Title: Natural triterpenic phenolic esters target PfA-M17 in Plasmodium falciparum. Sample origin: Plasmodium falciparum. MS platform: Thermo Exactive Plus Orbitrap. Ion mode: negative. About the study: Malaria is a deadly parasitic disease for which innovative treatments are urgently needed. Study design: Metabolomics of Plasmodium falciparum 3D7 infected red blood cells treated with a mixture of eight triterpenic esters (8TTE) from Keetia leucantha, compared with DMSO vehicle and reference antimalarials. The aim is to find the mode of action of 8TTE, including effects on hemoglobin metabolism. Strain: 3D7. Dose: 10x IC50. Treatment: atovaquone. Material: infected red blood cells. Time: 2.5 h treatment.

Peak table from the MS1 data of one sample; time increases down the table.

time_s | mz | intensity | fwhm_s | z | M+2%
1246 | 311.168 | 2.5e6 | 8 | 1 | -
1246 | 264.196 | 1.6e6 | 8 | 1 | -
1246 | 400.325 | 9.8e5 | 15 | - | -
1247 | 390.265 | 2.1e6 | 5 | 1 | -
1248 | 449.302 | 2.6e6 | 5 | 1 | -
1248 | 485.278 | 5.8e5 | 5 | 1 | 32
1248 | 293.187 | 6.2e5 | 5 | - | -
1248 | 417.322 | 4.7e5 | 16 | - | -
1249 | 447.307 | 1.3e6 | 10 | 1 | -
1249 | 373.306 | 7.1e5 | 6 | - | -
1249 | 403.296 | 1.3e6 | 10 | 1 | -
1249 | 373.262 | 1.1e6 | 7 | 1 | 29
1249 | 380.280 | 8.6e5 | 8 | 1 | -
1250 | 397.306 | 3.2e6 | 12 | 1 | -
1250 | 455.348 | 1.3e6 | 12 | 1 | -
1250 | 413.374 | 8.8e5 | 10 | 1 | -
1250 | 596.573 | 6.0e5 | 6 | 1 | -
1250 | 431.340 | 5.6e5 | 6 | - | -
1250 | 598.443 | 4.5e5 | 6 | - | -
1251 | 359.255 | 4.3e6 | 6 | 1 | -
1251 | 481.328 | 2.7e6 | 6 | 1 | -
1251 | 258.207 | 1.6e6 | 5 | 1 | -
1251 | 414.286 | 8.4e5 | 13 | 1 | -
1251 | 476.319 | 7.9e5 | 5 | - | -
1251 | 457.283 | 6.9e5 | 6 | 1 | -
1251 | 793.605 | 4.6e5 | 4 | 1 | -
1252 | 433.308 | 4.4e6 | 7 | 1 | 5
1252 | 477.315 | 1.6e6 | 5 | 1 | -
1252 | 445.307 | 1.6e6 | 5 | 1 | -
1252 | 407.268 | 1.5e6 | 6 | - | -
1252 | 337.286 | 1.5e6 | 28 | 1 | -
1252 | 743.589 | 1.3e6 | 3 | 1 | -
1252 | 432.312 | 1.1e6 | 5 | 1 | 83
1252 | 458.315 | 5.0e5 | 10 | - | -
1252 | 740.589 | 8.4e5 | 4 | 1 | -
1253 | 469.327 | 1.5e6 | 15 | 1 | -
1253 | 404.268 | 1.3e6 | 5 | 1 | 32
1253 | 456.344 | 6.8e5 | 6 | 1 | -
1253 | 412.270 | 4.0e6 | 5 | 1 | -
1253 | 407.327 | 2.3e6 | 8 | 1 | -
1253 | 469.364 | 2.2e6 | 7 | 1 | -
1253 | 451.317 | 1.5e6 | 23 | 1 | -
1254 | 653.521 | 9.2e5 | 6 | 1 | -
1254 | 656.521 | 7.3e5 | 5 | 1 | -
1254 | 453.333 | 2.9e6 | 7 | 1 | -
1255 | 482.359 | 7.2e5 | 10 | 1 | -
1255 | 346.240 | 3.2e6 | 5 | 1 | 7
1255 | 389.251 | 1.1e6 | 5 | 1 | 31
1255 | 569.453 | 7.5e5 | 4 | 1 | -
1256 | 342.264 | 2.5e6 | 6 | 1 | -
1256 | 429.332 | 2.4e6 | 6 | 1 | -
1256 | 390.247 | 2.3e6 | 5 | 1 | -
1256 | 692.557 | 1.1e6 | 4 | 1 | -
1256 | 663.567 | 5.7e5 | 4 | 1 | -
1257 | 443.304 | 2.1e6 | 7 | 1 | 28
1257 | 443.385 | 1.9e6 | 5 | 1 | -
1257 | 373.270 | 8.4e5 | 5 | - | -
1257 | 327.265 | 4.5e5 | 17 | - | -
1257 | 430.280 | 2.7e6 | 5 | 1 | -
1257 | 324.254 | 6.8e5 | 7 | 1 | -
1257 | 464.301 | 5.2e5 | 6 | - | -
1258 | 332.223 | 1.4e6 | 6 | 1 | -
1258 | 269.223 | 1.1e6 | 5 | 1 | -
1258 | 378.337 | 9.0e5 | 6 | 1 | -
1258 | 414.314 | 8.1e5 | 5 | - | -
1258 | 363.242 | 6.1e5 | 5 | - | -
1258 | 760.512 | 4.9e5 | 54 | 1 | -
1258 | 294.182 | 1.9e6 | 2 | - | -
1258 | 435.286 | 9.5e5 | 6 | 1 | 52
1258 | 544.267 | 5.3e5 | 6 | 1 | -
1258 | 397.343 | 4.9e5 | 6 | - | -
1258 | 417.288 | 4.6e5 | 7 | - | -
1258 | 459.335 | 4.6e5 | 5 | - | -
1259 | 483.380 | 1.5e6 | 6 | 1 | -
1259 | 410.254 | 1.3e6 | 6 | 1 | -
1259 | 262.181 | 5.6e5 | 6 | - | -
1259 | 447.335 | 5.4e5 | 6 | 1 | -
1259 | 278.176 | 4.8e5 | 6 | - | -
1259 | 376.262 | 1.0e6 | 5 | 1 | -
1260 | 336.254 | 1.2e6 | 6 | 1 | -
1261 | 343.260 | 2.3e6 | 6 | - | -
1261 | 404.304 | 7.6e5 | 6 | - | -
1261 | 369.312 | 6.7e5 | 6 | 1 | -
1261 | 319.215 | 6.7e5 | 6 | - | -
1261 | 512.442 | 6.4e5 | 10 | 1 | -
1261 | 624.531 | 5.9e5 | 4 | - | -
1261 | 475.330 | 5.0e5 | 5 | - | -
1261 | 499.375 | 8.4e5 | 7 | 1 | -
1261 | 368.328 | 7.9e5 | 6 | 1 | -
1261 | 388.267 | 6.3e5 | 6 | - | -
1261 | 284.237 | 4.6e5 | 4 | - | -
1261 | 390.289 | 4.6e5 | 6 | - | -
1262 | 334.238 | 2.9e6 | 6 | 1 | -
1262 | 567.484 | 2.5e6 | 4 | 1 | -
1262 | 389.263 | 1.3e6 | 6 | 1 | -
1262 | 578.489 | 6.2e5 | 5 | 1 | -
1262 | 414.333 | 4.7e5 | 7 | - | -
1262 | 457.400 | 4.7e5 | 9 | 1 | -
1262 | 325.184 | 2.1e6 | 10 | 1 | -
1262 | 344.259 | 1.2e6 | 5 | 1 | 86
1262 | 461.323 | 6.5e5 | 8 | - | -
1263 | 625.526 | 3.6e6 | 4 | 1 | 8
1264 | 481.400 | 2.0e6 | 6 | 1 | -
1264 | 568.432 | 1.2e6 | 6 | 1 | -
1264 | 258.207 | 6.9e5 | 5 | - | -
1264 | 493.364 | 6.5e5 | 8 | - | -
1264 | 405.312 | 5.5e5 | 7 | 1 | -
1264 | 465.332 | 4.0e6 | 6 | 1 | 4
1264 | 399.358 | 1.8e6 | 8 | 1 | -
1264 | 343.296 | 1.3e6 | 5 | 1 | -
1264 | 359.291 | 5.6e5 | 8 | - | -
1265 | 496.375 | 6.0e5 | 8 | - | -
1266 | 374.265 | 7.9e5 | 6 | - | -
1266 | 448.306 | 5.0e5 | 5 | 1 | -
1267 | 337.286 | 1.9e6 | 8 | 1 | -
1267 | 373.262 | 1.9e6 | 6 | - | -
1267 | 453.369 | 1.4e6 | 11 | 1 | -
1267 | 544.267 | 6.1e5 | 5 | 1 | -
1268 | 457.364 | 6.7e5 | 10 | 1 | -
1268 | 399.322 | 2.2e6 | 7 | 1 | -
1268 | 367.296 | 1.2e6 | 6 | 1 | -
1268 | 377.280 | 7.9e5 | 8 | 1 | -
1269 | 475.391 | 2.3e6 | 5 | 1 | -
1269 | 519.398 | 5.9e5 | 6 | 1 | -
1269 | 380.280 | 5.8e5 | 6 | - | -
1269 | 474.395 | 5.4e5 | 5 | - | -
1270 | 469.364 | 4.2e6 | 12 | 1 | 4
1270 | 384.275 | 2.8e6 | 5 | 1 | -
1270 | 324.254 | 5.5e5 | 6 | - | -
1270 | 425.302 | 4.7e6 | 5 | 1 | 5
1270 | 365.280 | 2.1e6 | 5 | 1 | -
1270 | 445.320 | 8.0e5 | 13 | 1 | 22
1271 | 568.505 | 1.1e6 | 10 | 1 | -
1271 | 430.328 | 5.4e5 | 7 | - | -
1271 | 461.315 | 5.4e5 | 7 | 1 | -
1271 | 444.344 | 4.6e5 | 7 | - | -
1272 | 369.275 | 2.5e6 | 6 | 1 | -
1272 | 429.296 | 1.3e6 | 6 | 1 | -
1272 | 485.359 | 1.2e6 | 7 | 1 | -
1272 | 401.337 | 9.4e5 | 7 | 1 | -
1272 | 409.343 | 6.4e5 | 12 | 1 | -
1272 | 443.348 | 5.9e5 | 15 | 1 | -
1272 | 356.299 | 8.1e5 | 11 | - | -
1273 | 263.165 | 3.5e6 | 6 | 1 | -
1273 | 311.222 | 5.2e5 | 5 | - | -
1273 | 430.280 | 2.0e6 | 5 | 1 | -
1274 | 376.262 | 2.4e6 | 5 | 1 | -
1274 | 432.384 | 1.7e6 | 7 | 1 | -
1274 | 443.385 | 1.5e6 | 6 | 1 | -
1274 | 486.390 | 1.2e6 | 23 | 1 | -
1274 | 428.337 | 6.8e5 | 5 | 1 | -
1274 | 374.233 | 6.4e5 | 5 | 1 | -
1274 | 340.285 | 5.9e5 | 5 | - | -
1274 | 397.343 | 5.6e5 | 6 | 1 | -
1274 | 493.328 | 5.4e5 | 6 | 1 | -
1275 | 255.233 | 3.1e6 | 8 | 1 | -
1275 | 334.239 | 1.3e6 | 5 | 1 | -
1275 | 443.304 | 1.2e6 | 6 | 1 | 30
1275 | 392.244 | 9.7e5 | 5 | 1 | -
1275 | 495.380 | 4.7e5 | 8 | 1 | -
1276 | 406.259 | 1.4e6 | 6 | 1 | -
1276 | 399.359 | 1.1e6 | 6 | 1 | -
1276 | 433.308 | 1.1e6 | 6 | 1 | -
1277 | 393.312 | 8.3e5 | 9 | 1 | -
1277 | 357.312 | 1.7e6 | 6 | 1 | -
1277 | 417.333 | 8.0e5 | 6 | 1 | -
1278 | 368.280 | 6.8e5 | 13 | 1 | -
1278 | 470.359 | 6.8e5 | 7 | 1 | -
1278 | 528.474 | 5.3e5 | 6 | 1 | -
1279 | 465.333 | 3.3e6 | 5 | 1 | -
1279 | 319.227 | 2.9e6 | 9 | 1 | -
1279 | 672.187 | 7.4e5 | 10 | 1 | -
1279 | 337.205 | 6.5e5 | 5 | - | -
1279 | 790.125 | 4.9e5 | 11 | 1 | -
1279 | 399.286 | 1.7e6 | 6 | 1 | -
1279 | 297.243 | 6.0e5 | 6 | 1 | -
1280 | 407.268 | 5.7e5 | 5 | - | -
1280 | 404.305 | 1.5e6 | 5 | - | -
1280 | 431.312 | 1.2e6 | 6 | 1 | -
1280 | 428.348 | 1.2e6 | 6 | 1 | -
1280 | 406.302 | 5.2e5 | 5 | 1 | 22
1281 | 425.302 | 2.0e6 | 6 | 1 | -
1281 | 597.304 | 9.0e5 | 5 | 1 | -
1281 | 571.288 | 5.8e5 | 5 | 1 | -
1281 | 290.176 | 4.9e5 | 5 | - | -
1282 | 474.395 | 1.1e6 | 7 | - | -
1283 | 475.391 | 4.1e6 | 7 | 1 | 4
1283 | 407.328 | 2.8e6 | 6 | 1 | -
1283 | 527.461 | 9.2e5 | 8 | 1 | -
1283 | 519.398 | 8.1e5 | 6 | 1 | -
1283 | 439.353 | 5.7e5 | 6 | 1 | -
1283 | 306.243 | 4.8e5 | 5 | - | -
1283 | 339.199 | 9.7e5 | 11 | 1 | -
1283 | 373.262 | 8.2e5 | 6 | 1 | -
1284 | 397.306 | 4.6e6 | 8 | 1 | 3
1284 | 423.322 | 2.9e6 | 7 | 1 | -
1284 | 526.458 | 2.7e6 | 9 | - | -
1284 | 522.283 | 2.2e6 | 5 | 1 | -
1284 | 412.318 | 8.4e5 | 5 | 1 | -
1284 | 411.359 | 7.7e5 | 8 | 1 | 16
